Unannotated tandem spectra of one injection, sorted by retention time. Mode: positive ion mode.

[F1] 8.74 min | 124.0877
124.088 100, 115.969 8
97.046 4

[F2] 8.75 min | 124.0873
124.087 100, 123.054 34
123.090 23, 123.009 7
123.965 6

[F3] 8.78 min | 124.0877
124.087 100, 115.966 12

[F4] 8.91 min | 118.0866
118.087 100, 94.953 9

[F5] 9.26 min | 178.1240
178.122 100, 119.047 17
155.933 12, 138.091 7
117.971 5, 135.928 5
120.056 4, 153.935 4

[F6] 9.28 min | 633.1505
633.151 100, 373.099 13
372.101 11, 357.065 8
223.062 8, 371.093 8
297.083 6, 225.059 6
356.077 5, 225.041 4

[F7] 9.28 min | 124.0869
124.088 100, 81.072 5

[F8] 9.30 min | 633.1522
633.151 100, 373.102 8
372.109 6, 178.129 5
355.060 5, 371.111 5
374.079 5, 272.127 5
364.050 5, 508.712 5

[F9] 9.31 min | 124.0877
124.088 100, 115.969 5

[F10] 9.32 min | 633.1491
633.148 100, 373.095 15
631.445 11, 515.652 8
550.652 8, 225.066 8
274.096 8, 337.804 8
447.136 8, 530.300 7

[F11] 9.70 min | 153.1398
153.141 100, 99.071 12
139.934 11, 97.064 11
135.026 6

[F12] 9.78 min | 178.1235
178.124 100, 119.050 15
153.938 13, 135.932 8

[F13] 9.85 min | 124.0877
124.087 100, 123.055 30
123.091 12, 124.034 4
123.962 3

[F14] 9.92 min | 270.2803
270.278 100, 242.213 13
189.107 11, 123.117 9
134.997 9, 176.969 8
124.087 7

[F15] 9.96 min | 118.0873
118.087 100, 117.961 31
116.974 16, 117.933 6

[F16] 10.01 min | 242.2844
242.286 100, 158.961 10
99.103 9, 184.893 8
230.898 6, 220.902 6
165.093 4

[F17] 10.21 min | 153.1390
153.139 100, 135.031 22
96.081 14

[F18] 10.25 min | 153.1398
153.139 100, 112.051 8

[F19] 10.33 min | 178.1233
178.124 100, 119.049 13
123.962 11

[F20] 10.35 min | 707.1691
707.171 100, 447.117 13
373.106 13, 448.115 7
371.099 7, 372.103 7
299.063 7, 705.461 5
446.124 5, 167.053 5

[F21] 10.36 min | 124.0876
124.087 100, 123.090 12
123.057 12, 124.064 3
124.043 3

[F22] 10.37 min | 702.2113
698.950 100, 355.069 96
371.094 85, 223.066 69
299.061 52, 699.462 40
297.080 37, 372.111 35
285.007 31, 445.119 31

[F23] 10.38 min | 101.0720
101.071 100, 89.002 26

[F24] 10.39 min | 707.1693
707.174 100, 339.288 16
184.073 14, 704.471 11
266.285 10, 371.107 10
198.863 10, 204.153 10
376.833 10, 137.107 10

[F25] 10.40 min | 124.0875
124.087 100, 123.098 12
123.057 10, 124.057 5
123.963 4

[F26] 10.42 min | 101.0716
101.072 100, 98.007 36
82.064 9, 89.004 8
83.091 8

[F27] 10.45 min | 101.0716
101.072 100, 89.001 11
98.013 7

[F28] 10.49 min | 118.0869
118.086 100, 94.943 6
115.053 5

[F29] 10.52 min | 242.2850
242.286 100, 85.105 13
144.083 5, 159.107 4
202.097 4, 226.214 4
123.078 4

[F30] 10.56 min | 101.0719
101.071 100, 98.008 21

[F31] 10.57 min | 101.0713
101.073 100, 98.006 16
89.004 7

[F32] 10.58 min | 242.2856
242.286 100, 85.102 13
127.147 10, 184.891 6

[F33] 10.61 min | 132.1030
132.103 100, 86.098 55
97.010 32, 111.021 25
99.112 11, 121.946 11
117.959 11, 88.006 10
112.021 9, 121.023 9

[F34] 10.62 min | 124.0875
124.087 100, 123.090 11
123.057 9, 124.039 2
123.962 2

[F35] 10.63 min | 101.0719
101.071 100, 100.515 11
100.075 7, 100.575 3

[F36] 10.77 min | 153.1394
153.140 100, 124.087 8
135.930 6, 106.050 5

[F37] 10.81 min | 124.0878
124.088 100, 78.017 2

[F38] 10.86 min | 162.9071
162.910 100, 133.974 9

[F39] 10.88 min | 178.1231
178.124 100, 135.926 13
119.049 10, 153.942 5

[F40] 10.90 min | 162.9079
162.909 100, 117.965 16
80.045 13, 93.955 10
131.080 8, 98.000 5
135.972 5

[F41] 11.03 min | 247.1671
124.089 100, 247.169 73
165.114 15, 221.910 12
204.984 11, 125.093 10
162.912 9, 218.144 9
125.071 7, 190.991 7

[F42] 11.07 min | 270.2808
270.283 100, 197.117 13
226.246 11, 134.028 11
135.001 11, 138.907 10
235.202 10, 268.264 9
109.105 8, 210.819 8

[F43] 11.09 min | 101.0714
101.071 100, 98.009 14
89.003 6

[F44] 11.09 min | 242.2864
242.287 100, 220.861 16
212.926 15, 98.062 12
210.887 9

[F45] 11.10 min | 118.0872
118.088 100, 76.936 12
104.940 8, 94.945 8

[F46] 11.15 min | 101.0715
101.072 100, 98.004 6

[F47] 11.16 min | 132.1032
132.103 100, 86.099 49
111.021 33, 120.025 13
121.968 11, 112.019 10
115.969 10, 121.023 10
109.022 8, 114.054 7

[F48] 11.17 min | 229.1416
229.141 100, 119.977 9
116.999 8, 133.970 7
183.958 7, 115.965 6
162.126 6, 162.999 6
184.882 6, 185.132 5

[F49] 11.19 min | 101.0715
101.072 100, 89.002 9
98.010 7

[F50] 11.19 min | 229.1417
229.138 100, 126.051 11

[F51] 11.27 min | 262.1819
262.184 100, 238.899 10
206.121 9, 157.005 8
245.155 8, 199.880 7
80.949 7, 217.092 7
210.891 7, 163.126 6

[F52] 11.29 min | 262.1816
262.179 100, 206.120 14
136.075 11, 134.999 9
230.871 8, 147.119 8
137.061 7, 233.907 6
208.823 5, 173.098 5

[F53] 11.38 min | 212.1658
130.087 100, 153.168 21
212.163 20, 131.087 11
97.102 5

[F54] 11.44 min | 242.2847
242.286 100, 85.103 18
82.948 9, 184.991 7
158.942 7, 212.089 7
127.982 5

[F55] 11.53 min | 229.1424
229.142 100, 211.124 13
90.977 12, 186.978 12
148.054 11, 175.152 9
81.068 4, 188.905 4

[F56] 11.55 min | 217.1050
217.107 100, 90.978 15
80.953 12, 158.087 11
153.935 8, 133.931 7
151.938 7, 148.932 7
169.949 7, 192.966 6

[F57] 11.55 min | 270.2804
270.284 100, 179.946 12
162.068 9, 124.089 8
268.262 8, 232.974 7
86.096 7, 148.083 6
182.108 6

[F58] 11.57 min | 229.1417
229.143 100, 163.963 19
187.985 19, 144.103 10
183.977 10, 193.154 9
181.974 9, 184.888 8
186.985 8, 187.101 8

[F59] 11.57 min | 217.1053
217.108 100, 133.929 13
175.038 13, 116.972 10
199.104 9, 202.098 8
151.941 6

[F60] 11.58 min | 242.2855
242.286 100, 85.100 12
179.981 12, 165.071 7
158.123 6, 201.089 6
95.087 5, 162.906 5
192.874 5, 226.213 5

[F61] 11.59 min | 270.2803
270.281 100, 231.957 9
244.102 8, 180.821 8
224.784 8, 204.083 7
137.137 6, 96.922 6
137.042 6, 201.963 6

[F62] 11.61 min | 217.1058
217.106 100, 153.939 20
174.956 19, 80.949 17
173.108 13, 135.923 12
215.253 10, 199.098 9
175.087 9, 151.912 6

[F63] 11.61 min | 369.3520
369.356 100, 147.119 33
149.134 17, 161.132 17
367.331 17, 367.175 13
203.181 11, 123.119 11
136.121 10, 93.072 9

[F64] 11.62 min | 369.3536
369.354 100, 123.043 22
161.134 22, 203.181 18
83.086 16, 243.205 15
117.921 13, 147.115 13
193.201 12, 122.108 12

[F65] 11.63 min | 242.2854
242.286 100, 184.892 14
128.141 6, 233.904 4

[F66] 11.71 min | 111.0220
88.006 100, 97.011 99
98.006 36, 109.018 28
100.016 23, 106.018 16
99.104 6

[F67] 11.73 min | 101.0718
101.071 100, 88.008 6

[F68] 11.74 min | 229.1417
229.140 100, 193.003 10
148.075 8, 186.980 8
166.157 7, 119.973 6
181.978 6, 163.967 5

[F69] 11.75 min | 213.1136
213.114 100, 130.087 53
170.191 11, 146.083 10

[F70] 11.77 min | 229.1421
229.142 100, 134.962 17
119.973 13, 149.036 12
205.995 9, 162.115 8
211.125 8, 130.087 8
193.193 7, 171.103 7

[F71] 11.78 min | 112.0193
97.011 100, 106.016 85
88.006 78, 100.016 69
98.008 53, 107.013 39
110.016 34, 109.019 27
89.005 16, 101.011 14

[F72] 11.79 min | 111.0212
97.009 100, 106.015 48
109.021 31, 88.007 20

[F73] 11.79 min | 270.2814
270.278 100, 136.060 13
187.092 13, 213.116 12
192.001 11, 80.946 6
251.122 5

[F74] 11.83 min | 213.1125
213.111 100, 130.088 71
170.187 21, 130.122 14
132.094 12, 173.094 12
195.131 12, 97.100 10
190.974 9, 84.078 6

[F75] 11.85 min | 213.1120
130.086 100, 213.114 69
211.124 13, 171.194 11
97.968 11, 169.102 10
126.020 10, 154.166 10
167.947 9, 131.089 7

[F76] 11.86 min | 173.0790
173.080 100, 130.065 17
157.090 8, 101.116 7

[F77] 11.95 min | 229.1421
229.144 100, 181.983 17
147.106 9, 82.948 6
167.059 6, 185.100 6
148.089 6, 163.963 5
189.114 5, 205.994 5

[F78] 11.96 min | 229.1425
229.142 100, 165.967 10
184.887 7, 141.985 7
119.978 6, 151.113 6
211.125 6, 129.970 5
151.147 5, 117.980 4

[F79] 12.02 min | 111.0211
106.015 100, 97.014 70
100.013 69, 109.020 29
111.022 25, 98.009 20
96.986 20, 88.005 15
89.008 13

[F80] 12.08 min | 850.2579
355.070 100, 371.100 88
445.120 41, 359.035 40
372.104 30, 299.061 29
356.072 28, 850.247 28
285.008 25, 167.054 25

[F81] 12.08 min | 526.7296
190.905 100, 524.313 18
286.841 10, 524.824 9
521.999 9, 208.922 8
371.847 8, 470.694 8
324.822 8, 358.915 8

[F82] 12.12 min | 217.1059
217.104 100, 80.944 11
157.024 8, 107.063 7
151.943 6, 175.101 6
153.937 5, 132.069 5

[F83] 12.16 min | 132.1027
132.104 100, 86.097 58
121.969 35, 111.021 12
100.014 11, 109.020 11

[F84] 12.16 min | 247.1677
124.087 100, 107.969 11
125.092 10, 80.948 10
162.906 8, 111.053 5
206.146 5, 202.956 5
205.150 5, 83.060 4

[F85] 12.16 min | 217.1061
217.104 100, 80.949 19
151.935 9, 133.932 9
182.010 7, 179.978 5
153.948 4

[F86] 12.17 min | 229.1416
229.140 100, 163.967 12
186.103 11, 119.979 10
142.996 9, 203.157 8
132.065 7, 135.090 7
181.975 7, 212.131 7

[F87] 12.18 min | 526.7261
190.901 100, 80.950 26
322.814 13, 134.959 12
235.022 11, 137.012 11
385.290 11, 509.415 11
233.115 11, 242.112 11

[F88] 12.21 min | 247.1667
124.087 100, 247.169 64
80.949 27, 90.975 11
137.989 10, 172.098 7
148.090 7, 165.108 7
232.865 7, 107.963 6

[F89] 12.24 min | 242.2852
242.287 100, 125.029 7
141.166 5

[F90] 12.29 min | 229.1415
229.141 100, 211.127 12
181.973 12, 119.976 8
112.048 7, 170.027 7
189.112 7, 118.969 6
206.891 6, 163.966 5

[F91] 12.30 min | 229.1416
229.141 100, 211.120 15
148.083 14, 189.114 11
208.923 11, 163.003 10
147.068 9, 146.959 8
190.125 8, 172.086 8

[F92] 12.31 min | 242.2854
242.285 100, 214.792 13
184.886 9, 215.116 7
86.098 6, 160.087 6
201.925 6, 190.163 6
143.063 6, 148.036 6

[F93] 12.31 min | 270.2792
270.281 100, 114.066 14
212.117 12, 135.002 11
254.243 10, 268.273 9
114.128 8, 268.196 8
186.183 8, 211.035 8

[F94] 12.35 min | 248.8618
124.088 100, 80.949 25
247.171 20, 165.118 12
196.056 10, 172.080 10
189.109 10, 247.078 10
213.007 8, 125.079 8

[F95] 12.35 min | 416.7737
80.948 100, 82.948 37
415.249 19, 90.977 18
360.266 13, 297.131 13
397.206 13, 107.971 13
415.195 12, 184.886 11

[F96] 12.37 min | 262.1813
262.181 100, 206.121 18
148.037 15, 153.094 13
161.102 11, 135.005 11
204.047 11, 220.174 11
134.060 10, 203.137 10

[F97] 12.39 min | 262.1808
262.181 100, 220.170 14
176.061 10, 152.981 9
189.098 9, 237.893 7
245.088 7, 239.879 6
245.890 6, 240.969 5

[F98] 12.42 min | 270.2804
270.281 100, 226.080 7
90.979 6, 134.999 6
143.022 5, 187.985 5
233.086 5, 158.031 4
186.114 4, 225.163 4

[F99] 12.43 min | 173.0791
173.080 100, 131.084 12
130.134 8

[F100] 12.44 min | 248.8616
124.089 100, 80.949 20
125.075 15, 247.173 14
148.091 13, 221.929 12
119.065 11, 162.046 10
126.090 10, 219.873 9

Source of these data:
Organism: Mus musculus
Instrument: Bruker impact HD (Q-TOF)
Study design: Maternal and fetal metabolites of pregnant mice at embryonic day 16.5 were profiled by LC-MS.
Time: embryonic day 16.5
Dataset: Maternal and fetal metabolites GF/SPF E16.5 (mouse)
